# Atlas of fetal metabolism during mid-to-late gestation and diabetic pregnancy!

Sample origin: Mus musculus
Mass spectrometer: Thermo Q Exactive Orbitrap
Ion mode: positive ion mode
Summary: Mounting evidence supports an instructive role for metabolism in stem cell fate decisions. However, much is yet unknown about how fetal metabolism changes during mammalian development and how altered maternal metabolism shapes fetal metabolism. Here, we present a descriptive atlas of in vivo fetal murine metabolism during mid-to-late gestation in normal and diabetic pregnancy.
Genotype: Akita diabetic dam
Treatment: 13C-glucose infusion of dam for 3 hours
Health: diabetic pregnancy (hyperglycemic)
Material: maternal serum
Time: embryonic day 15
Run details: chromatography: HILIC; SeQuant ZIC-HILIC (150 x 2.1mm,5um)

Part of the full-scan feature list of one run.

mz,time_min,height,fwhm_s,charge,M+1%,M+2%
150.026,20.56,5.0e3,291,-,-,-
198.112,20.56,3.9e3,35,-,-,-
221.073,20.56,3.6e3,21,-,-,-
91.054,20.56,3.5e3,35,-,-,-
222.946,20.61,1.1e4,293,-,-,-
187.107,20.61,4.0e3,95,-,-,-
476.851,20.61,3.8e3,31,-,-,-
462.881,20.67,5.5e3,265,-,-,-
572.825,20.67,4.9e3,144,-,-,-
101.071,20.67,4.4e3,78,-,-,-
118.073,20.73,5.1e3,102,-,-,-
198.961,20.73,4.5e3,170,-,-,-
125.096,20.73,4.4e3,39,-,-,-
332.052,20.73,4.1e3,49,-,-,-
496.868,20.73,4.0e3,57,-,-,-
150.120,20.73,3.7e3,42,-,-,-
271.142,20.79,9.6e3,53,-,-,-
338.893,20.79,5.2e3,241,-,-,-
335.156,20.79,4.2e3,21,-,-,-
95.061,20.79,4.1e3,84,-,-,-
89.071,20.85,5.4e3,305,-,-,-
124.041,20.85,5.1e3,81,-,-,-
240.170,20.85,3.8e3,28,-,-,-
232.117,20.85,3.7e3,60,-,-,-
212.126,20.91,3.2e4,49,-,-,-
471.882,20.91,6.2e3,226,-,-,-
239.013,20.91,4.6e3,181,-,-,-
286.200,20.91,4.0e3,32,-,-,-
311.944,20.96,1.3e4,267,-,-,-
210.061,20.96,5.8e3,276,-,-,-
313.932,20.96,4.7e3,133,-,-,-
145.086,20.96,3.9e3,25,-,-,-
212.060,21.02,4.0e4,106,-,-,-
193.143,21.02,4.1e3,85,-,-,-
257.152,21.14,6.2e4,303,-,-,-
275.956,21.14,6.6e3,276,-,-,-
161.092,21.14,3.7e3,21,-,-,-
254.063,21.20,4.4e3,105,-,-,-
297.925,21.20,4.3e3,25,-,-,-
212.063,21.26,3.2e4,21,-,-,-
